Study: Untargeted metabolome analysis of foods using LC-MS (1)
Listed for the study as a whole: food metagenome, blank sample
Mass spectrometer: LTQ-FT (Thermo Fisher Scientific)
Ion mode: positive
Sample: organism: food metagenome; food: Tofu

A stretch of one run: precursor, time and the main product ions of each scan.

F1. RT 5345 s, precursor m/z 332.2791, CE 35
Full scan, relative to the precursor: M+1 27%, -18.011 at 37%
```text
107.944 ... 6
119.101 ... 4
128.886 ... 3
139.031 ... 9
155.193 ... 6
162.887 ... 4
193.237 ... 13
205.213 ... 7
211.090 ... 24
212.193 ... 6
214.087 ... 13
239.189 ... 75
241.284 ... 13
243.141 ... 20
252.940 ... 3
255.054 ... 9
256.030 ... 9
258.225 ... 4
261.174 ... 10
269.068 ... 11
296.701 ... 5
301.197 ... 21
305.266 ... 6
315.210 ... 100
```

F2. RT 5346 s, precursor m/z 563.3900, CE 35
```text
175.104 ... 2
227.234 ... 3
269.188 ... 3
277.138 ... 8
334.247 ... 2
429.277 ... 3
431.421 ... 3
447.455 ... 2
451.454 ... 2
452.969 ... 4
505.208 ... 3
517.629 ... 7
519.457 ... 5
527.472 ... 9
539.884 ... 6
544.875 ... 11
545.606 ... 100
```

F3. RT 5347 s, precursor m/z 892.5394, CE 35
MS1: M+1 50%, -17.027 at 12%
```text
264.744 ... 2
373.196 ... 6
399.164 ... 2
417.067 ... 3
441.012 ... 2
549.158 ... 3
563.490 ... 5
593.095 ... 3
637.106 ... 3
771.256 ... 16
787.452 ... 5
814.670 ... 2
875.324 ... 100
```

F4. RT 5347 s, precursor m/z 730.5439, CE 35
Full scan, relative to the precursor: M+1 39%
```text
283.200 ... 2
351.333 ... 11
405.252 ... 12
409.262 ... 4
421.476 ... 3
423.348 ... 76
445.346 ... 16
463.300 ... 61
473.570 ... 4
475.652 ... 3
477.554 ... 4
505.023 ... 3
513.379 ... 4
519.510 ... 3
521.673 ... 8
527.716 ... 19
545.508 ... 100
562.531 ... 4
563.371 ... 44
626.619 ... 3
627.492 ... 9
645.565 ... 24
663.529 ... 10
671.629 ... 4
680.869 ... 6
684.282 ... 7
711.897 ... 11
712.940 ... 4
```

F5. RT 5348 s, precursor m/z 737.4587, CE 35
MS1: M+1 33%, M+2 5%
```text
354.436 ... 8
363.005 ... 33
379.776 ... 7
407.364 ... 11
410.809 ... 10
421.292 ... 33
423.344 ... 11
425.066 ... 10
435.422 ... 11
473.449 ... 42
561.127 ... 15
577.630 ... 52
595.627 ... 41
603.603 ... 10
619.545 ... 41
621.391 ... 33
623.483 ... 10
644.612 ... 25
647.169 ... 37
649.169 ... 9
651.414 ... 11
666.096 ... 19
685.964 ... 12
692.060 ... 31
705.817 ... 8
718.583 ... 90
719.619 ... 100
```

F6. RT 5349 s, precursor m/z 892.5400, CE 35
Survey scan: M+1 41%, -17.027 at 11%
```text
251.265 ... 2
323.067 ... 3
329.150 ... 4
343.263 ... 2
370.273 ... 2
373.385 ... 10
401.411 ... 5
417.380 ... 6
458.744 ... 3
485.433 ... 6
505.115 ... 4
506.973 ... 5
563.496 ... 10
593.358 ... 3
611.130 ... 4
618.586 ... 3
637.202 ... 4
683.318 ... 4
719.798 ... 4
721.598 ... 12
771.248 ... 9
830.904 ... 3
875.167 ... 100
```

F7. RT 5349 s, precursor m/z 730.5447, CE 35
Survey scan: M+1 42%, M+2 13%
```text
220.828 ... 4
387.421 ... 3
405.346 ... 12
423.313 ... 89
445.364 ... 47
463.451 ... 53
469.487 ... 5
492.469 ... 3
505.418 ... 21
510.534 ... 3
513.613 ... 3
521.460 ... 4
523.549 ... 6
527.560 ... 8
545.444 ... 100
563.419 ... 18
577.555 ... 4
609.134 ... 5
627.157 ... 14
627.865 ... 3
641.254 ... 3
645.307 ... 9
663.418 ... 3
684.264 ... 3
686.372 ... 3
694.756 ... 11
712.492 ... 11
713.357 ... 12
```

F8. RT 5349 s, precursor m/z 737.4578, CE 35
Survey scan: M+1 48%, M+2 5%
```text
263.244 ... 12
319.233 ... 18
351.405 ... 10
353.305 ... 17
393.137 ... 10
407.394 ... 22
409.482 ... 13
410.192 ... 6
429.295 ... 17
443.174 ... 14
485.384 ... 17
489.559 ... 12
516.600 ... 12
524.588 ... 8
563.451 ... 10
577.635 ... 31
610.683 ... 8
621.571 ... 20
635.710 ... 15
636.668 ... 18
646.430 ... 8
649.688 ... 15
653.909 ... 9
681.574 ... 40
690.967 ... 27
701.465 ... 30
703.163 ... 14
719.387 ... 100
```

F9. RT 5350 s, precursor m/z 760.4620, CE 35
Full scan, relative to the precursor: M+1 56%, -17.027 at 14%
```text
309.356 ... 3
311.257 ... 3
353.161 ... 2
373.059 ... 10
397.201 ... 6
401.248 ... 2
417.141 ... 7
429.129 ... 3
441.272 ... 5
593.210 ... 2
611.400 ... 2
639.273 ... 12
655.252 ... 3
669.274 ... 3
743.219 ... 100
```

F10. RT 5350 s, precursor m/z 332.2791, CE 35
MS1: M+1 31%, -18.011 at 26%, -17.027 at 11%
```text
108.888 ... 5
124.094 ... 7
148.154 ... 3
148.933 ... 5
153.162 ... 6
189.096 ... 11
209.076 ... 9
210.245 ... 6
211.109 ... 10
213.126 ... 13
233.239 ... 11
240.190 ... 3
241.235 ... 11
247.244 ... 27
249.245 ... 3
265.191 ... 20
279.267 ... 83
283.115 ... 30
291.071 ... 20
298.181 ... 15
301.100 ... 5
314.122 ... 53
314.756 ... 100
322.908 ... 25
```

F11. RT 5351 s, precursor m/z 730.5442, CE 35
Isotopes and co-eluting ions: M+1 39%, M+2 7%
```text
313.318 ... 3
351.212 ... 14
357.226 ... 6
367.180 ... 3
369.414 ... 3
423.473 ... 96
445.316 ... 7
449.382 ... 6
463.387 ... 66
473.727 ... 3
505.331 ... 24
519.886 ... 4
523.564 ... 4
527.332 ... 3
545.352 ... 100
563.474 ... 23
577.511 ... 4
613.196 ... 4
627.716 ... 12
644.746 ... 11
645.547 ... 13
659.665 ... 5
662.267 ... 5
677.091 ... 5
691.766 ... 4
699.102 ... 3
705.484 ... 3
712.459 ... 5
```

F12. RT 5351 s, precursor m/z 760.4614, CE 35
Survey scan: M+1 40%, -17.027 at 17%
```text
311.381 ... 3
339.406 ... 3
373.221 ... 3
417.147 ... 5
637.342 ... 3
639.394 ... 15
655.264 ... 3
693.255 ... 2
699.432 ... 4
724.426 ... 2
743.245 ... 100
```

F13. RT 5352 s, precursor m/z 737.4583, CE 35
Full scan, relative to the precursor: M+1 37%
```text
440.121 ... 46
479.553 ... 22
481.477 ... 13
520.173 ... 26
546.922 ... 14
551.404 ... 20
580.480 ... 50
611.487 ... 27
623.671 ... 34
639.605 ... 18
643.189 ... 37
645.473 ... 73
654.712 ... 8
663.212 ... 13
671.829 ... 32
683.095 ... 19
690.880 ... 35
691.857 ... 100
696.657 ... 20
700.732 ... 12
718.174 ... 12
719.367 ... 90
720.310 ... 9
721.067 ... 34
726.220 ... 18
```

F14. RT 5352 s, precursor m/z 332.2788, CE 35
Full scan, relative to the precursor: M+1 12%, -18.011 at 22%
```text
150.966 ... 15
153.184 ... 8
156.933 ... 11
177.065 ... 7
182.975 ... 10
210.967 ... 6
227.290 ... 27
228.044 ... 4
228.908 ... 6
230.065 ... 3
239.175 ... 7
241.198 ... 4
242.939 ... 5
253.063 ... 6
265.121 ... 14
269.157 ... 5
276.060 ... 5
279.173 ... 56
282.936 ... 13
287.218 ... 8
290.884 ... 7
296.675 ... 22
305.220 ... 3
314.230 ... 100
315.072 ... 61
318.218 ... 21
```

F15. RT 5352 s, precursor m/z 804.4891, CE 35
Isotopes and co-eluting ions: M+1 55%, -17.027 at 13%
```text
353.080 ... 3
357.031 ... 3
417.098 ... 4
506.738 ... 2
567.486 ... 2
611.482 ... 2
627.487 ... 2
637.576 ... 2
644.508 ... 3
645.456 ... 3
654.511 ... 6
663.593 ... 2
683.221 ... 15
725.660 ... 3
743.433 ... 4
750.116 ... 3
758.428 ... 5
768.420 ... 4
786.533 ... 17
787.415 ... 100
```

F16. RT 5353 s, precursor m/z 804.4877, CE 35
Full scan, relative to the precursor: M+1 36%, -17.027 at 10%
```text
251.143 ... 2
264.899 ... 2
309.159 ... 4
353.356 ... 4
373.152 ... 6
416.845 ... 5
444.731 ... 3
463.521 ... 3
549.160 ... 4
593.028 ... 4
605.596 ... 3
611.366 ... 2
637.200 ... 3
644.310 ... 3
654.575 ... 6
662.603 ... 6
681.107 ... 2
683.280 ... 12
686.641 ... 2
699.125 ... 4
743.261 ... 4
768.306 ... 8
785.349 ... 6
786.627 ... 29
787.434 ... 100
```

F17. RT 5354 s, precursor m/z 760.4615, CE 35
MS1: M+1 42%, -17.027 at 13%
```text
359.068 ... 3
373.253 ... 2
383.048 ... 3
417.089 ... 7
639.035 ... 7
699.234 ... 4
743.329 ... 100
```

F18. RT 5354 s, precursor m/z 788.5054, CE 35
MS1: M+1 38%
```text
353.361 ... 2
448.454 ... 5
455.806 ... 2
458.036 ... 3
489.394 ... 4
529.444 ... 11
579.131 ... 2
589.913 ... 4
603.570 ... 17
611.586 ... 5
612.426 ... 27
630.099 ... 29
638.478 ... 8
644.529 ... 5
645.486 ... 2
646.447 ... 6
647.340 ... 4
652.447 ... 55
670.190 ... 31
676.889 ... 7
708.524 ... 3
734.460 ... 21
743.115 ... 2
744.352 ... 3
752.309 ... 84
770.490 ... 100
771.600 ... 5
```

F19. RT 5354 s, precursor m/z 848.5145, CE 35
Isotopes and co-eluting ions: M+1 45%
```text
265.126 ... 3
328.348 ... 3
373.169 ... 5
374.250 ... 5
416.935 ... 3
417.887 ... 3
592.778 ... 3
637.072 ... 4
690.463 ... 4
727.213 ... 10
728.166 ... 9
730.437 ... 11
731.483 ... 5
743.417 ... 3
787.320 ... 3
789.316 ... 3
812.515 ... 12
813.582 ... 8
830.212 ... 6
831.161 ... 100
832.366 ... 56
```

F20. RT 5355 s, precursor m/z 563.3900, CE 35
```text
277.189 ... 6
335.053 ... 3
391.404 ... 3
423.464 ... 3
445.438 ... 3
449.548 ... 3
463.367 ... 4
471.482 ... 4
475.152 ... 2
485.886 ... 3
515.601 ... 3
522.039 ... 4
525.172 ... 3
527.475 ... 17
545.416 ... 100
```

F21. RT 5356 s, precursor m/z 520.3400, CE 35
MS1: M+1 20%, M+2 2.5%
```text
183.999 ... 15
502.403 ... 100
```

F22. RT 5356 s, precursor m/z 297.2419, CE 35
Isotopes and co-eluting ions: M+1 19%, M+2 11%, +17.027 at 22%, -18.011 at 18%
```text
169.031 ... 2
183.100 ... 4
185.032 ... 3
196.975 ... 8
211.229 ... 6
213.227 ... 4
221.204 ... 6
225.232 ... 8
237.222 ... 3
239.161 ... 22
243.093 ... 3
251.213 ... 7
279.180 ... 100
```

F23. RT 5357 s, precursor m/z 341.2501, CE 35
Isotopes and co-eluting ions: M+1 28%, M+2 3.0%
```text
247.161 ... 5
305.238 ... 3
323.300 ... 100
```

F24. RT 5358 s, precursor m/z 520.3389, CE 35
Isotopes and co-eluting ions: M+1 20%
```text
184.023 ... 16
502.415 ... 100
```

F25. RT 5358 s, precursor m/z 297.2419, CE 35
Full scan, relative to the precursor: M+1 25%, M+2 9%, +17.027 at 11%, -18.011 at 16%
```text
169.072 ... 3
183.068 ... 2
196.996 ... 7
203.096 ... 2
211.096 ... 7
221.070 ... 3
225.185 ... 9
237.287 ... 4
239.087 ... 19
243.172 ... 2
251.224 ... 2
253.280 ... 3
255.036 ... 4
257.124 ... 4
261.242 ... 5
279.148 ... 100
```

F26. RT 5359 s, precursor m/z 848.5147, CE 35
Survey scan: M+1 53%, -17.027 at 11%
```text
309.016 ... 4
310.973 ... 3
356.653 ... 2
359.165 ... 4
373.271 ... 8
374.263 ... 3
506.167 ... 3
529.411 ... 4
531.575 ... 4
552.264 ... 3
594.957 ... 3
690.417 ... 9
691.486 ... 4
727.174 ... 9
728.310 ... 8
730.523 ... 22
731.521 ... 10
743.482 ... 4
744.437 ... 4
788.004 ... 8
788.874 ... 5
795.067 ... 3
812.417 ... 16
813.574 ... 9
814.283 ... 3
830.805 ... 44
831.442 ... 68
832.297 ... 100
```

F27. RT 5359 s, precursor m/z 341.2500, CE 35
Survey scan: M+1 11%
```text
186.974 ... 2
247.253 ... 2
305.243 ... 3
323.359 ... 100
```

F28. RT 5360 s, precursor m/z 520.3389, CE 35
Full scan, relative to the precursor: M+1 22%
```text
184.034 ... 18
502.449 ... 100
```

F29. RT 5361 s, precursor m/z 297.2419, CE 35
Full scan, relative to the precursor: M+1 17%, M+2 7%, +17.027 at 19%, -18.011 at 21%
```text
122.969 ... 2
139.026 ... 2
182.998 ... 5
185.063 ... 3
197.142 ... 8
199.209 ... 2
203.187 ... 2
211.112 ... 4
221.109 ... 6
225.174 ... 6
233.087 ... 2
237.216 ... 5
239.066 ... 19
243.196 ... 4
251.164 ... 4
255.286 ... 3
257.044 ... 3
261.166 ... 3
279.136 ... 100
```

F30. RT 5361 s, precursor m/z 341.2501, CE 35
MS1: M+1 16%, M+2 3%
```text
143.076 ... 2
247.270 ... 5
299.345 ... 2
305.256 ... 5
323.317 ... 100
```

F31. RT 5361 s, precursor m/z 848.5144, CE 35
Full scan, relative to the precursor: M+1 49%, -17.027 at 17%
```text
251.273 ... 3
326.836 ... 4
373.122 ... 12
401.240 ... 7
417.195 ... 10
419.260 ... 14
441.027 ... 4
447.197 ... 3
552.075 ... 3
567.491 ... 3
591.054 ... 3
594.474 ... 3
621.039 ... 3
635.267 ... 6
639.254 ... 3
690.535 ... 11
726.791 ... 7
727.513 ... 18
728.321 ... 17
730.228 ... 13
731.569 ... 8
743.237 ... 4
787.399 ... 11
812.611 ... 24
813.309 ... 4
830.523 ... 31
831.352 ... 100
832.304 ... 93
```

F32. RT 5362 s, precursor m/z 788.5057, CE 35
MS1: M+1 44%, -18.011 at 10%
```text
228.989 ... 2
311.388 ... 3
501.748 ... 2
512.359 ... 2
529.446 ... 4
550.087 ... 2
584.542 ... 7
585.156 ... 7
593.785 ... 8
603.760 ... 6
612.159 ... 17
625.759 ... 5
628.538 ... 3
629.651 ... 34
630.573 ... 15
652.524 ... 71
670.196 ... 29
729.986 ... 2
734.451 ... 8
752.501 ... 100
770.362 ... 73
771.577 ... 13
```

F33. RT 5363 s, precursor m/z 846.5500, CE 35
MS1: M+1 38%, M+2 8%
```text
415.050 ... 2
429.363 ... 2
510.472 ... 2
534.343 ... 9
547.485 ... 6
632.924 ... 4
646.360 ... 27
670.772 ... 3
688.368 ... 76
689.019 ... 2
702.389 ... 3
710.886 ... 10
717.483 ... 2
728.491 ... 18
732.645 ... 2
745.864 ... 19
746.606 ... 8
775.233 ... 9
787.416 ... 2
790.324 ... 3
792.724 ... 6
800.561 ... 12
810.380 ... 49
828.399 ... 100
```

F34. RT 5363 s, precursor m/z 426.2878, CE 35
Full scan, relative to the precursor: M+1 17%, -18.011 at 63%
```text
135.003 ... 9
177.052 ... 4
179.160 ... 6
191.144 ... 8
197.938 ... 3
214.215 ... 3
228.887 ... 13
255.228 ... 6
273.193 ... 8
279.181 ... 3
281.211 ... 14
282.303 ... 9
297.363 ... 5
311.173 ... 11
314.219 ... 6
332.111 ... 6
339.227 ... 25
346.018 ... 16
349.070 ... 4
369.285 ... 8
376.809 ... 8
379.317 ... 4
384.194 ... 3
390.463 ... 14
392.195 ... 6
406.177 ... 7
408.171 ... 100
409.247 ... 27
```

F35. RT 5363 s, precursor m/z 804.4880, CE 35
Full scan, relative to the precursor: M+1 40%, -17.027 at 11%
```text
309.106 ... 4
353.346 ... 4
373.191 ... 8
417.132 ... 3
429.419 ... 3
549.463 ... 5
567.140 ... 2
594.070 ... 3
626.807 ... 2
639.471 ... 2
668.405 ... 4
669.859 ... 3
683.320 ... 11
684.152 ... 4
699.331 ... 3
700.331 ... 2
743.308 ... 5
768.550 ... 3
769.372 ... 8
787.275 ... 100
788.402 ... 67
```

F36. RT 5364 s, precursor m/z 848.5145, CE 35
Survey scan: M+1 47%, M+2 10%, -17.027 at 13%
```text
265.155 ... 2
269.253 ... 2
271.244 ... 2
355.427 ... 2
373.177 ... 15
401.093 ... 4
416.963 ... 8
447.141 ... 3
485.212 ... 2
593.019 ... 2
637.201 ... 5
646.608 ... 3
683.507 ... 2
689.504 ... 7
690.355 ... 10
727.266 ... 20
729.676 ... 4
730.552 ... 10
743.072 ... 4
747.590 ... 4
787.219 ... 6
789.398 ... 3
794.639 ... 5
811.479 ... 4
812.555 ... 12
829.534 ... 13
830.759 ... 67
831.454 ... 100
```

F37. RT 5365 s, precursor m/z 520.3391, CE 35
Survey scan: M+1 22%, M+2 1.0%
```text
184.008 ... 26
185.114 ... 3
502.408 ... 100
503.474 ... 83
```

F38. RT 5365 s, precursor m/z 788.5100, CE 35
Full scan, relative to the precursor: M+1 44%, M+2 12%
```text
343.193 ... 5
348.666 ... 4
374.207 ... 8
397.078 ... 12
464.549 ... 4
489.496 ... 22
529.433 ... 7
561.576 ... 5
563.654 ... 18
567.299 ... 7
593.821 ... 7
596.564 ... 14
603.658 ... 25
611.444 ... 17
612.521 ... 25
627.494 ... 8
630.282 ... 7
637.617 ... 5
650.412 ... 7
652.441 ... 69
659.920 ... 4
664.581 ... 7
670.397 ... 41
684.350 ... 26
734.554 ... 11
746.893 ... 12
752.224 ... 49
770.391 ... 100
```

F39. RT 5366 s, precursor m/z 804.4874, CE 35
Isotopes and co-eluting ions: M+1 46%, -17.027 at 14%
```text
373.121 ... 8
398.239 ... 5
418.189 ... 2
419.407 ... 3
437.310 ... 3
476.334 ... 2
548.549 ... 4
552.578 ... 4
572.446 ... 2
611.123 ... 2
637.058 ... 2
639.059 ... 3
655.406 ... 3
681.382 ... 4
683.320 ... 9
684.236 ... 6
699.490 ... 5
743.417 ... 4
744.476 ... 3
769.554 ... 3
770.485 ... 3
777.293 ... 4
787.183 ... 100
788.327 ... 60
```

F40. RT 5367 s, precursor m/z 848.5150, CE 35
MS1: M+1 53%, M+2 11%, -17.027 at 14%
```text
269.129 ... 2
313.129 ... 3
352.849 ... 2
373.290 ... 11
441.314 ... 2
505.239 ... 2
611.311 ... 3
672.162 ... 3
681.193 ... 2
689.672 ... 3
690.459 ... 7
727.418 ... 16
729.565 ... 2
730.495 ... 10
743.378 ... 4
787.226 ... 5
794.595 ... 2
811.384 ... 3
812.535 ... 10
829.753 ... 9
830.656 ... 34
831.396 ... 100
```

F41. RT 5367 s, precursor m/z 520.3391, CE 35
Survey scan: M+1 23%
```text
184.062 ... 16
185.142 ... 5
271.119 ... 4
341.225 ... 2
406.235 ... 3
479.655 ... 2
502.463 ... 74
503.436 ... 100
```

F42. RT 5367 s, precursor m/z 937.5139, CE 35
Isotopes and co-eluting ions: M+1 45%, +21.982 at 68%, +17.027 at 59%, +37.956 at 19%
```text
266.072 ... 88
353.394 ... 14
533.369 ... 13
799.187 ... 25
816.838 ... 22
920.061 ... 100
920.688 ... 37
```

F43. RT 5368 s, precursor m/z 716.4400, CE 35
```text
313.093 ... 3
373.271 ... 4
417.155 ... 4
595.192 ... 10
681.039 ... 4
699.246 ... 100
```

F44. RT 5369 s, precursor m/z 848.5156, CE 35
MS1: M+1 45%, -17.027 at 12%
```text
264.990 ... 2
353.224 ... 5
373.309 ... 8
417.161 ... 6
463.330 ... 3
505.030 ... 2
593.145 ... 4
637.107 ... 2
681.069 ... 2
689.677 ... 6
690.485 ... 12
725.201 ... 3
727.306 ... 16
729.424 ... 3
730.508 ... 12
743.345 ... 3
747.614 ... 2
787.532 ... 2
789.396 ... 2
794.317 ... 5
811.479 ... 5
812.483 ... 20
829.451 ... 14
830.577 ... 38
831.314 ... 100
```

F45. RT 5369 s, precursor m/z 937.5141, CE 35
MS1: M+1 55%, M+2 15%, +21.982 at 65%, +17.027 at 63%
```text
295.251 ... 25
387.163 ... 26
460.867 ... 19
463.125 ... 18
473.580 ... 31
496.515 ... 11
523.355 ... 47
549.372 ... 18
596.144 ... 11
611.555 ... 24
618.014 ... 18
678.218 ... 16
681.244 ... 13
757.316 ... 23
771.615 ... 18
783.656 ... 31
787.647 ... 29
807.408 ... 44
816.400 ... 28
819.444 ... 15
849.608 ... 23
875.640 ... 14
876.347 ... 20
881.815 ... 25
891.651 ... 16
901.126 ... 72
919.440 ... 100
920.372 ... 70
```

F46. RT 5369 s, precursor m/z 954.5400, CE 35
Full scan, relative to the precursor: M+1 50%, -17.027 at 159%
```text
433.120 ... 68
522.902 ... 46
690.208 ... 24
779.926 ... 75
911.122 ... 33
936.062 ... 100
```

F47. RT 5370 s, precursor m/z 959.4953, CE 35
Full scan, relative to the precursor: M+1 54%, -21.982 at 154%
```text
371.220 ... 3
425.331 ... 4
443.140 ... 3
485.293 ... 14
503.395 ... 5
797.548 ... 14
798.689 ... 2
839.573 ... 4
899.612 ... 100
900.751 ... 21
```

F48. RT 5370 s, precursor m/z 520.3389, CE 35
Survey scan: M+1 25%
```text
184.075 ... 15
185.089 ... 3
502.399 ... 32
503.406 ... 100
```

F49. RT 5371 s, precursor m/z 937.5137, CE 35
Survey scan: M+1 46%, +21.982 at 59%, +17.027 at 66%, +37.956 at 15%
```text
533.835 ... 25
613.249 ... 36
635.620 ... 42
685.658 ... 56
699.516 ... 31
774.637 ... 53
780.680 ... 23
839.402 ... 68
853.615 ... 29
883.835 ... 100
901.420 ... 59
918.865 ... 66
919.930 ... 88
```

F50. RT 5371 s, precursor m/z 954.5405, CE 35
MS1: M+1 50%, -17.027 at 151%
```text
740.730 ... 64
810.335 ... 41
832.055 ... 21
838.732 ... 69
852.193 ... 49
895.640 ... 100
908.029 ... 26
937.040 ... 28
948.363 ... 13
```

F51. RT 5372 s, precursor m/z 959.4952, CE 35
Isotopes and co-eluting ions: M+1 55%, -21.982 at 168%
```text
425.316 ... 4
485.218 ... 15
503.312 ... 3
797.594 ... 11
839.418 ... 4
899.580 ... 100
900.695 ... 20
```
